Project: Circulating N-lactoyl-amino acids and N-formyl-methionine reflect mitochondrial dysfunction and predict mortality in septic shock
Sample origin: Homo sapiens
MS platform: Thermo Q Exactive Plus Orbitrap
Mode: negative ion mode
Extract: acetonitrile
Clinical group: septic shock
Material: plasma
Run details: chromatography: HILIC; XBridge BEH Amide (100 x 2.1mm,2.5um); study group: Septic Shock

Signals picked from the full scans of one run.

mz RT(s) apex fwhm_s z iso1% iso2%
130.061 857 3.1e4 405 - - -
172.063 857 3.0e4 12 - - -
227.005 859 4.8e5 103 - - -
129.056 859 1.3e5 543 - - -
156.001 859 9.1e4 205 - - -
167.983 859 8.9e4 80 - - -
156.057 859 3.4e4 10 - - -
293.945 859 3.1e4 94 - - -
244.961 860 9.9e4 94 - - -
233.978 861 6.7e4 145 - - -
101.061 863 6.9e5 265 - - -
278.001 863 4.3e4 73 - - -
136.991 864 5.9e4 150 - - -
391.289 864 5.0e4 12 - - -
292.946 867 2.0e5 126 - - -
313.931 867 1.0e5 80 - - -
74.025 867 7.1e4 18 - - -
168.981 867 6.2e4 82 - - -
172.952 867 4.1e4 63 - - -
181.010 868 3.0e5 59 - - -
118.918 868 1.7e5 31 - - -
246.981 868 1.3e5 55 - - -
285.990 868 7.7e4 59 - - -
328.984 868 3.8e4 38 - - -
119.035 869 3.8e5 375 - - -
196.984 869 3.2e4 57 - - -
122.025 870 1.1e5 10 - - -
336.964 870 5.5e4 55 - - -
164.012 877 6.2e4 44 - - -
286.974 878 3.1e4 48 - - -
156.005 881 4.1e4 140 - - -
184.995 882 3.8e4 71 - - -
155.947 885 9.6e4 81 1 15 -
374.328 885 8.0e4 10 - - -
248.987 885 6.5e4 57 - - -
196.994 886 8.9e5 64 1 3 7
232.925 886 7.0e5 125 - - -
221.031 886 1.1e5 58 - - -
313.053 886 6.2e4 26 - - -
287.912 886 5.7e4 38 - - -
257.016 886 5.2e4 57 - - -
294.888 886 3.4e4 33 - - -
381.977 886 3.0e4 60 - - -
292.892 887 2.5e5 78 - - -
197.994 887 9.0e4 64 - - -
334.939 887 5.7e4 30 - - -
174.955 889 4.4e5 129 - - -
286.912 889 3.0e5 87 - - -
122.025 889 1.2e5 47 - - -
211.931 889 5.5e4 47 - - -
348.935 889 5.5e4 26 1 34 -
278.997 889 3.5e4 43 - - -
234.914 889 3.2e4 20 - - -
315.042 890 9.8e5 29 1 12 2
288.909 890 1.3e5 99 - - -
233.924 890 1.1e5 125 - - -
156.944 890 7.0e4 74 - - -
268.131 890 4.1e4 51 - - -
336.899 891 4.4e5 33 1 24 -
254.961 891 2.6e5 57 - - -
179.038 891 2.3e5 76 - - -
250.982 891 1.5e5 73 - - -
335.902 891 1.1e5 31 - - -
174.962 891 1.0e5 103 - - -
311.902 891 6.8e4 81 - - -
252.924 891 4.9e4 16 - - -
172.950 891 4.5e4 127 - - -
312.899 891 4.3e4 81 - - -
299.972 891 3.9e4 43 - - -
136.936 891 3.4e4 56 - - -
154.947 893 9.5e5 102 - - -
310.902 893 3.4e5 80 - - -
396.865 893 5.9e4 22 - - -
414.876 893 5.8e4 20 - - -
360.935 893 5.5e4 30 - - -
293.891 893 5.1e4 74 - - -
474.842 893 4.8e4 20 - - -
83.025 894 6.8e5 128 - - -
295.086 894 3.6e4 52 - - -
173.957 895 6.7e5 70 - - -
209.934 895 1.5e5 48 1 18 -
256.961 895 1.3e5 55 - - -
252.979 895 6.1e4 77 - - -
186.077 895 4.9e4 54 - - -
311.169 895 4.9e4 41 - - -
212.929 895 3.8e4 39 - - -
130.957 895 3.0e4 25 - - -
210.932 897 5.9e5 45 - - -
300.968 897 1.4e5 45 - - -
418.902 897 1.1e5 37 1 27 -
338.895 897 6.5e4 29 - - -
267.091 897 4.8e4 59 - - -
270.935 897 4.6e4 35 - - -
178.984 897 3.8e4 48 - - -
172.964 897 3.6e4 83 - - -
187.061 897 3.5e4 59 - - -
242.104 897 3.1e4 50 - - -
123.902 898 3.0e4 47 - - -
98.025 899 4.9e5 85 - - -
144.067 899 5.7e4 77 - - -
276.943 899 4.7e4 51 - - -
101.036 899 3.3e4 129 - - -
239.872 899 3.1e4 25 - - -
88.988 900 4.1e5 34 - - -
138.020 900 6.3e4 119 - - -
262.955 900 5.7e4 61 - - -
171.066 900 5.4e4 54 - - -
238.870 900 5.2e4 24 - - -
237.871 900 5.0e4 26 - - -
288.950 900 4.7e4 35 - - -
145.051 900 4.5e4 67 - - -
215.015 900 4.0e4 51 - - -
310.141 900 3.8e4 52 - - -
356.898 900 3.1e4 43 - - -
340.924 902 1.4e5 46 - - -
257.925 902 1.1e5 41 - - -
180.952 902 4.5e4 38 - - -
440.885 902 3.7e4 39 - - -
145.062 902 3.4e4 55 - - -
417.905 902 3.3e4 30 - - -
276.932 903 1.9e5 43 - - -
260.918 903 4.2e4 43 - - -
280.957 903 3.1e4 48 - - -
156.013 904 2.3e5 131 - - -
96.960 904 1.9e5 46 - - -
102.038 904 1.4e5 80 - - -
275.936 904 4.8e4 42 - - -
164.978 904 4.6e4 52 - - -
148.041 904 4.1e4 76 - - -
234.872 904 3.6e4 25 - - -
235.954 906 1.8e5 102 - - -
240.871 906 6.3e4 24 - - -
220.945 906 6.1e4 67 - - -
126.056 906 3.4e4 84 - - -
159.066 906 3.2e4 80 - - -
116.973 907 1.3e5 33 - - -
198.954 907 1.0e5 39 - - -
124.002 907 7.9e4 45 - - -
118.970 907 4.0e4 67 - - -
176.984 908 1.1e5 51 - - -
204.971 908 9.7e4 63 - - -
137.996 908 3.6e4 45 - - -
197.958 908 3.2e4 42 - - -
91.022 908 3.0e4 35 - - -
258.921 910 3.9e5 43 - - -
182.989 910 9.1e4 54 - - -
197.093 910 6.9e4 58 - - -
339.928 910 4.5e4 50 - - -
341.923 910 3.0e4 46 - - -
74.025 911 7.1e4 47 - - -
259.921 911 6.9e4 45 - - -
91.030 912 3.7e5 52 - - -
223.028 912 3.8e4 33 - - -
277.931 912 3.4e4 47 - - -
212.075 915 2.4e5 73 - - -
79.030 915 4.0e4 22 - - -
97.041 916 7.3e5 48 - - -
139.976 916 5.5e4 31 - - -
130.931 916 5.0e4 30 - - -
325.184 916 4.2e4 41 - - -
118.005 916 3.7e4 41 - - -
173.004 916 3.5e4 47 - - -
122.000 916 3.0e4 37 - - -
380.906 918 3.3e4 42 - - -
135.971 919 7.0e4 34 - - -
265.075 919 6.8e4 77 - - -
299.046 919 4.0e4 21 - - -
110.000 919 3.5e4 25 - - -
358.881 919 3.2e4 34 - - -
160.949 919 2.9e4 30 - - -
85.005 920 9.8e5 22 1 2 -
91.030 920 4.4e5 12 - - -
93.010 920 2.9e5 30 - - -
96.009 920 2.3e5 72 1 5 -
87.045 920 1.6e5 76 - - -
84.009 920 1.4e5 16 - - -
104.026 920 1.0e5 21 - - -
222.991 920 8.2e4 41 - - -
313.079 920 6.2e4 30 - - -
77.015 920 5.8e4 22 - - -
92.928 920 4.7e4 16 - - -
516.156 920 3.8e4 17 - - -
158.912 920 3.7e4 42 - - -
241.120 920 3.5e4 45 - - -
316.880 920 3.4e4 16 - - -
143.108 922 2.2e5 38 - - -
116.934 922 6.9e4 39 - - -
122.968 922 6.5e4 18 - - -
120.017 922 6.3e4 38 - - -
121.014 922 3.9e4 41 - - -
135.945 922 3.9e4 34 - - -
102.010 922 3.8e4 21 - - -
98.044 922 3.6e4 41 - - -
233.155 922 3.2e4 45 - - -
119.017 923 1.0e6 46 - - -
95.025 923 4.0e5 38 1 5 -
86.025 923 2.0e5 43 1 7 -
114.936 923 1.5e5 35 - - -
134.973 923 1.1e5 25 - - -
239.060 923 1.1e5 35 - - -
165.041 923 1.0e5 34 - - -
281.249 923 7.1e4 26 - - -
116.960 923 6.9e4 32 - - -
194.940 923 5.8e4 35 - - -
330.919 923 4.7e4 17 - - -
156.955 923 3.8e4 25 - - -
83.025 924 1.0e6 28 - - -
101.061 924 8.3e5 62 - - -
76.970 924 3.8e5 50 - - -
283.264 924 2.9e5 25 1 19 -
95.981 924 1.4e5 34 1 15 -
126.017 924 1.2e5 67 - - -
159.010 924 1.1e5 17 - - -
191.108 924 8.4e4 18 - - -
129.092 924 6.6e4 92 - - -
74.962 924 5.4e4 20 - - -
215.033 924 5.2e4 17 - - -
123.056 924 4.9e4 85 - - -
93.035 924 4.9e4 29 - - -
188.939 924 4.6e4 18 - - -
101.981 924 4.3e4 21 - - -
119.947 924 4.0e4 13 - - -
167.837 924 3.1e4 12 - - -
416.022 924 3.0e4 29 - - -
213.079 924 2.9e4 76 - - -
